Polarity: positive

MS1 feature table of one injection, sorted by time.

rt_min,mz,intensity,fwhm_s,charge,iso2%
7.17,367.190,6.2e1,4,-,-
7.17,505.346,5.7e1,4,-,-
7.17,235.171,5.4e1,4,-,-
7.17,177.126,4.7e1,4,-,-
7.17,424.158,2.9e1,5,-,-
7.17,135.117,2.9e1,4,-,-
7.17,1091.488,2.9e1,4,-,-
7.17,764.286,2.0e1,3,-,-
7.18,708.379,5.3e1,4,-,-
7.18,177.130,5.1e1,4,-,-
7.18,346.258,4.8e1,3,-,-
7.18,133.103,3.9e1,2,-,-
7.18,594.276,3.2e1,4,-,-
7.18,374.293,2.5e1,5,-,-
7.18,717.372,1.7e1,4,-,-
7.18,362.135,1.5e1,4,-,-
7.18,115.964,1.3e1,3,-,-
7.18,308.094,1.2e1,5,-,-
7.19,307.086,5.8e1,4,-,-
7.21,115.968,2.1e1,6,-,-
7.22,158.002,2.7e1,9,-,-
7.23,497.147,4.9e1,4,-,-
7.23,158.006,3.5e1,5,-,-
7.25,110.019,3.1e1,7,-,-
7.25,154.994,1.9e1,8,-,-
7.26,128.953,7.0e1,52,-,-
7.26,112.019,3.3e1,4,-,-
7.28,114.971,1.7e1,7,-,-
7.29,258.887,1.2e1,5,-,-
7.31,141.961,3.9e1,7,-,-
7.31,154.985,2.3e1,4,-,-
7.32,528.150,3.0e1,5,-,-
7.34,171.999,1.4e1,5,-,-
7.34,199.988,1.2e1,3,-,-
7.35,575.132,2.2e1,4,-,-
7.37,503.217,4.1e1,3,-,-
7.37,169.980,2.9e1,4,-,-
7.38,102.014,1.2e1,3,-,-
7.39,184.991,1.8e1,3,-,-
7.40,111.982,3.5e1,11,-,-
7.40,171.993,1.6e1,9,-,-
7.41,158.005,2.9e1,6,-,-
7.42,110.017,3.1e1,8,-,-
7.42,130.009,2.1e1,7,-,-
7.43,241.884,1.4e1,8,-,-
7.48,130.004,1.4e1,3,-,-
7.48,141.961,5.0e1,15,-,-
7.49,112.013,4.4e1,3,-,-
7.49,299.203,1.2e1,7,-,-
7.50,100.509,1.7e1,18,-,-
7.51,159.964,1.6e1,5,-,-
7.51,130.009,1.5e1,3,-,-
7.51,111.520,1.3e1,8,-,-
7.52,158.004,2.7e1,5,-,-
7.53,112.016,3.8e1,10,-,-
7.53,285.073,1.7e1,4,-,-
7.54,323.082,4.2e1,5,-,-
7.54,324.096,1.7e1,3,-,-
7.55,165.130,6.5e1,5,-,-
7.55,147.117,5.9e1,5,-,-
7.57,613.302,3.2e1,4,-,-
7.58,110.019,2.4e1,8,-,-
7.58,325.097,1.2e1,4,-,-
7.59,150.136,1.7e1,4,-,-
7.59,525.131,1.7e1,4,-,-
7.59,367.153,4.7e1,4,-,-
7.59,720.411,3.1e1,3,-,-
7.59,1100.549,2.0e1,4,-,-
7.60,354.238,7.1e1,6,-,-
7.60,177.129,6.9e1,3,-,-
7.60,159.118,5.7e1,5,-,-
7.60,369.201,5.1e1,5,-,-
7.60,683.466,3.5e1,5,-,-
7.60,596.288,2.7e1,5,-,-
7.60,171.100,2.4e1,5,-,-
7.60,154.989,1.9e1,4,-,-
7.60,111.081,1.3e1,4,-,-
7.61,507.371,7.0e1,5,-,-
7.61,389.166,4.3e1,3,-,-
7.61,712.406,3.5e1,4,-,-
7.61,107.085,1.7e1,4,-,-
7.61,1044.616,1.2e1,3,-,-
7.62,362.291,5.3e1,5,-,-
7.62,167.144,4.1e1,5,-,-
7.62,133.101,4.0e1,5,-,-
7.62,135.118,3.6e1,5,-,-
7.62,426.172,3.2e1,4,1,-
7.62,1098.550,3.2e1,4,-,-
7.62,151.116,2.7e1,5,-,-
7.62,179.146,2.3e1,3,-,-
7.64,110.020,2.4e1,5,-,-
7.65,130.011,1.3e1,4,-,-
7.66,141.960,4.4e1,9,-,-
7.70,598.314,1.7e1,4,-,-
7.70,273.082,3.4e1,4,-,-
7.70,137.133,3.3e1,5,-,-
7.70,133.101,2.4e1,5,-,-
7.70,752.318,1.4e1,3,-,-
7.71,271.086,7.0e1,5,-,-
7.71,180.149,5.8e1,6,-,-
7.71,162.140,4.2e1,4,-,-
7.71,119.085,3.3e1,4,-,-
7.71,137.136,2.9e1,4,-,-
7.71,452.224,2.4e1,3,-,-
7.71,130.006,1.2e1,3,-,-
7.72,485.249,5.2e1,3,-,-
7.72,239.072,1.9e1,4,-,-
7.72,121.097,1.8e1,4,-,-
7.73,268.082,2.6e1,2,-,-
7.73,487.244,2.0e1,3,-,-
7.74,270.094,2.5e1,4,-,-
7.75,156.967,1.4e1,5,-,-
7.76,115.966,2.3e1,10,-,-
7.78,111.984,2.5e1,6,-,-
7.79,566.300,1.5e1,4,-,-
7.80,100.508,1.6e1,12,-,-
7.80,393.090,1.3e1,3,-,-
7.81,186.959,6.5e1,19,-,-
7.84,102.012,1.5e1,7,-,-
7.85,102.017,1.4e1,4,-,-
7.86,130.004,1.7e1,8,-,-
7.86,110.019,2.8e1,28,-,-
7.86,158.005,2.6e1,10,-,-
7.89,171.994,2.6e1,4,-,-
7.89,169.977,2.2e1,11,-,-
7.89,199.989,1.2e1,3,-,-
7.90,159.964,1.5e1,4,-,-
7.91,128.953,6.0e1,4,-,-
7.92,143.961,1.7e1,5,-,-
7.92,112.962,1.6e1,2,-,-
7.92,158.003,3.2e1,11,-,-
7.92,283.246,1.8e1,5,-,-
7.92,111.519,1.2e1,8,-,-
7.93,602.342,2.1e1,4,-,-
7.95,638.237,3.4e1,5,-,-
7.96,639.245,3.2e1,4,1,-
7.96,100.506,1.8e1,8,-,-
7.97,154.997,1.6e1,4,-,-
7.98,141.959,4.5e1,14,-,-
7.98,145.931,2.0e1,5,-,-
7.99,115.969,2.4e1,8,-,-
8.00,303.887,1.3e1,6,-,-
8.02,171.995,1.7e1,3,-,-
8.02,258.887,1.4e1,4,-,-
8.04,159.962,1.5e1,5,-,-
8.04,114.969,1.4e1,4,-,-
8.08,109.027,1.2e1,3,-,-
8.08,154.993,2.2e1,6,-,-
8.09,127.036,1.5e1,7,-,-
8.10,545.219,3.5e1,7,-,-
8.10,127.041,2.0e1,5,-,-
8.11,540.265,5.0e1,7,-,-
8.11,577.146,4.7e1,4,-,-
8.13,111.985,3.0e1,16,-,-
8.13,467.276,1.4e1,4,-,-
8.14,186.960,5.7e1,4,-,-
8.14,111.518,1.2e1,4,-,-
8.15,141.962,4.6e1,15,-,-
8.15,100.506,1.5e1,5,-,-
8.17,110.017,2.3e1,8,-,-
8.18,139.987,2.3e1,8,-,-
8.18,149.026,1.9e1,4,-,-
8.19,111.983,2.7e1,4,-,-
8.20,115.969,2.2e1,4,-,-
8.20,100.509,1.7e1,10,-,-
8.21,128.952,6.4e1,38,-,-
8.21,115.966,2.4e1,20,-,-
8.23,159.967,1.7e1,12,-,-
8.24,154.994,1.8e1,4,-,-
8.26,186.958,6.2e1,30,-,-
8.26,158.004,2.6e1,4,-,-
8.27,130.008,1.7e1,4,-,-
8.27,111.518,1.4e1,6,-,-
8.28,111.987,3.1e1,7,-,-
8.29,184.985,1.8e1,7,-,-
8.29,112.961,1.6e1,5,-,-
8.31,228.194,5.6e1,7,-,-
8.35,115.969,2.2e1,5,-,-
8.36,130.004,1.3e1,4,-,-
8.37,111.984,3.3e1,12,-,-
8.38,110.018,3.2e1,14,-,-
8.39,145.927,1.5e1,4,-,-
8.39,143.961,1.2e1,4,-,-
8.41,111.981,3.0e1,4,-,-
8.41,130.009,1.5e1,7,-,-
8.44,241.884,1.9e1,5,-,-
8.44,184.982,1.8e1,12,-,-
8.46,141.960,3.5e1,3,-,-
8.46,158.004,2.7e1,10,-,-
8.47,112.016,5.2e1,51,-,-
8.47,159.967,2.1e1,4,-,-
8.50,156.977,1.6e1,5,-,-
8.51,154.989,2.1e1,11,-,-
8.51,111.515,1.4e1,6,-,-
8.52,265.105,2.0e1,6,-,-
8.52,143.960,1.5e1,5,-,-
8.52,128.952,6.5e1,42,-,-
8.52,497.311,2.4e1,6,-,-
8.53,110.019,2.7e1,6,-,-
8.54,100.508,2.0e1,12,-,-
